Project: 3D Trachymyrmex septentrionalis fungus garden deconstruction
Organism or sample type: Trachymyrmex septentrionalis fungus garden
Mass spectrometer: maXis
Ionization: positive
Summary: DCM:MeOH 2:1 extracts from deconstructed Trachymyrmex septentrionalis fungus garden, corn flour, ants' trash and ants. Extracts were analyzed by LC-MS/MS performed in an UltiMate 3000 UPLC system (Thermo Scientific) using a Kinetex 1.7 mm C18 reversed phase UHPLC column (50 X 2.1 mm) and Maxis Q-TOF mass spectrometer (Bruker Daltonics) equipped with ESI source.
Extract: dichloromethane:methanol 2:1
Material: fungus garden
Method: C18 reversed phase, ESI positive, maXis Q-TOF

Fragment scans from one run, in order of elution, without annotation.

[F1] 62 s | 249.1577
mz:95.0886 ab:5.5
mz:119.0536 ab:6.7
mz:123.0461 ab:6.4
mz:129.0717 ab:5.1
mz:136.0495 ab:9.8
mz:136.0741 ab:100.0
mz:137.0794 ab:13.0
mz:156.0750 ab:5.2
mz:178.0513 ab:14.0
mz:188.0540 ab:6.4
mz:191.0445 ab:5.4
mz:191.0670 ab:6.4
mz:192.0594 ab:5.4
mz:195.0941 ab:5.3
mz:231.0754 ab:5.3

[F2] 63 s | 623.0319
mz:287.9478 ab:4.6
mz:289.9423 ab:6.9
mz:331.9559 ab:11.8
mz:351.9606 ab:8.3
mz:353.9573 ab:4.2
mz:373.9622 ab:4.0
mz:393.9712 ab:22.2
mz:395.9663 ab:5.4
mz:413.9755 ab:15.4
mz:415.9734 ab:12.1
mz:455.9872 ab:19.0
mz:457.9838 ab:6.4
mz:475.9939 ab:24.0
mz:477.9883 ab:37.6
mz:478.9827 ab:4.3
mz:540.0061 ab:100.0
mz:541.0105 ab:13.1
mz:558.0171 ab:31.5
mz:623.0327 ab:93.4

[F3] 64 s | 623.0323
mz:125.9929 ab:4.5
mz:269.9375 ab:4.7
mz:289.9431 ab:7.8
mz:290.9255 ab:4.1
mz:331.9542 ab:12.0
mz:333.9504 ab:4.2
mz:351.9596 ab:8.5
mz:353.9543 ab:4.0
mz:393.9709 ab:23.6
mz:395.9673 ab:4.2
mz:413.9770 ab:15.1
mz:415.9727 ab:14.3
mz:455.9869 ab:20.4
mz:457.9842 ab:7.3
mz:475.9942 ab:22.8
mz:477.9901 ab:39.6
mz:478.9897 ab:5.0
mz:540.0060 ab:98.0
mz:541.0107 ab:12.7
mz:558.0169 ab:32.9
mz:559.0176 ab:4.3
mz:623.0320 ab:100.0

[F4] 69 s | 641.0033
mz:186.1115 ab:7.6
mz:217.0477 ab:9.7
mz:239.1150 ab:5.3
mz:255.0358 ab:4.5
mz:273.1397 ab:5.5
mz:287.1228 ab:5.0
mz:329.9576 ab:4.5
mz:331.2118 ab:5.0
mz:540.0018 ab:10.7
mz:562.0196 ab:5.4
mz:582.0086 ab:6.6
mz:599.0002 ab:4.7
mz:601.8776 ab:5.8
mz:602.0263 ab:100.0
mz:603.0162 ab:10.5
mz:603.1196 ab:5.1
mz:603.4435 ab:4.8
mz:624.0280 ab:6.4
mz:641.0009 ab:25.2

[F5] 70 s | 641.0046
mz:125.0905 ab:5.1
mz:173.9765 ab:7.2
mz:220.9953 ab:4.5
mz:234.0507 ab:6.4
mz:254.9245 ab:5.3
mz:275.1360 ab:4.5
mz:310.9786 ab:4.5
mz:348.0123 ab:5.1
mz:350.0078 ab:4.3
mz:383.1243 ab:5.7
mz:393.0171 ab:4.5
mz:393.9679 ab:4.4
mz:414.9221 ab:4.3
mz:433.9916 ab:6.3
mz:518.0153 ab:10.6
mz:520.8157 ab:5.2
mz:582.0294 ab:6.7
mz:601.9311 ab:4.5
mz:602.0220 ab:100.0
mz:603.0403 ab:12.4
mz:622.0332 ab:4.6
mz:637.9788 ab:6.7

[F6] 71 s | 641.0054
mz:180.1046 ab:4.2
mz:183.1537 ab:4.2
mz:211.0859 ab:6.1
mz:252.9448 ab:4.0
mz:298.0224 ab:4.9
mz:317.1784 ab:4.0
mz:319.1940 ab:6.2
mz:324.9013 ab:5.5
mz:361.1701 ab:5.0
mz:367.1908 ab:4.5
mz:375.1387 ab:6.6
mz:389.0670 ab:4.7
mz:517.9954 ab:5.9
mz:540.0131 ab:8.4
mz:582.0037 ab:6.7
mz:602.0279 ab:100.0
mz:603.0159 ab:13.9
mz:622.0604 ab:6.4
mz:641.0104 ab:7.7

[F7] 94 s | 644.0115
mz:197.1178 ab:5.6
mz:231.1045 ab:6.0
mz:232.9339 ab:6.3
mz:267.9180 ab:6.7
mz:268.0366 ab:6.3
mz:341.1567 ab:5.6
mz:393.9711 ab:8.7
mz:397.1183 ab:5.9
mz:436.0022 ab:5.7
mz:455.9804 ab:12.3
mz:517.9986 ab:8.7
mz:520.0148 ab:8.3
mz:562.0204 ab:7.2
mz:601.9504 ab:9.6
mz:602.0307 ab:78.8
mz:603.0409 ab:6.4
mz:604.0154 ab:6.5
mz:617.9359 ab:6.3
mz:637.9645 ab:7.0
mz:639.9619 ab:7.9
mz:641.0013 ab:5.9
mz:644.0150 ab:100.0

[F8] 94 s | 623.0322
mz:289.9424 ab:7.4
mz:331.9549 ab:10.2
mz:351.9591 ab:6.8
mz:353.9559 ab:4.4
mz:393.9702 ab:22.7
mz:413.9774 ab:11.7
mz:415.9723 ab:14.1
mz:455.9874 ab:22.0
mz:457.9850 ab:5.5
mz:475.9924 ab:22.1
mz:477.9899 ab:36.9
mz:478.9895 ab:5.2
mz:540.0056 ab:97.5
mz:541.0057 ab:12.5
mz:558.0173 ab:35.1
mz:623.0312 ab:100.0

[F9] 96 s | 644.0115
mz:125.9942 ab:6.1
mz:286.1308 ab:5.7
mz:288.9592 ab:7.8
mz:321.0704 ab:5.7
mz:373.9762 ab:6.0
mz:393.9714 ab:7.2
mz:395.9619 ab:6.0
mz:413.0782 ab:5.7
mz:419.2051 ab:5.5
mz:453.9119 ab:6.4
mz:517.9950 ab:6.1
mz:538.0099 ab:6.3
mz:540.0148 ab:13.0
mz:562.0358 ab:6.3
mz:582.0266 ab:13.1
mz:599.9528 ab:6.5
mz:602.0224 ab:69.1
mz:603.0268 ab:13.2
mz:604.0182 ab:5.5
mz:639.9557 ab:8.5
mz:641.0054 ab:9.2
mz:644.0146 ab:100.0

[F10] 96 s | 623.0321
mz:289.9415 ab:5.7
mz:331.9540 ab:9.0
mz:351.9604 ab:8.9
mz:393.9693 ab:19.9
mz:413.9766 ab:11.8
mz:415.9716 ab:12.3
mz:455.9874 ab:15.7
mz:457.9824 ab:5.8
mz:475.9929 ab:18.9
mz:477.9890 ab:34.0
mz:478.9864 ab:4.3
mz:540.0057 ab:95.6
mz:541.0098 ab:10.0
mz:558.0166 ab:29.1
mz:623.0320 ab:100.0

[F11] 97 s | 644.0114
mz:125.9922 ab:5.4
mz:157.1355 ab:5.5
mz:188.0070 ab:4.4
mz:273.0074 ab:4.4
mz:298.0389 ab:5.3
mz:325.1035 ab:5.4
mz:360.2191 ab:5.3
mz:373.1370 ab:5.1
mz:387.2472 ab:4.6
mz:393.9651 ab:8.0
mz:394.0496 ab:4.4
mz:460.9951 ab:6.3
mz:477.9768 ab:6.1
mz:520.0401 ab:4.9
mz:540.0019 ab:9.4
mz:561.9905 ab:5.8
mz:582.0128 ab:9.1
mz:602.0229 ab:75.8
mz:603.0345 ab:27.0
mz:638.9621 ab:6.0
mz:640.9941 ab:4.9
mz:644.0129 ab:100.0

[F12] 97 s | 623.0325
mz:287.9483 ab:3.9
mz:289.9446 ab:6.0
mz:331.9525 ab:10.5
mz:333.9502 ab:4.1
mz:351.9594 ab:7.9
mz:393.9703 ab:19.3
mz:395.9641 ab:4.3
mz:413.9746 ab:13.3
mz:415.9723 ab:11.9
mz:455.9872 ab:17.9
mz:457.9841 ab:5.2
mz:475.9928 ab:21.0
mz:477.9896 ab:37.7
mz:478.9915 ab:5.5
mz:540.0067 ab:97.0
mz:541.0093 ab:11.0
mz:558.0173 ab:34.5
mz:623.0328 ab:100.0
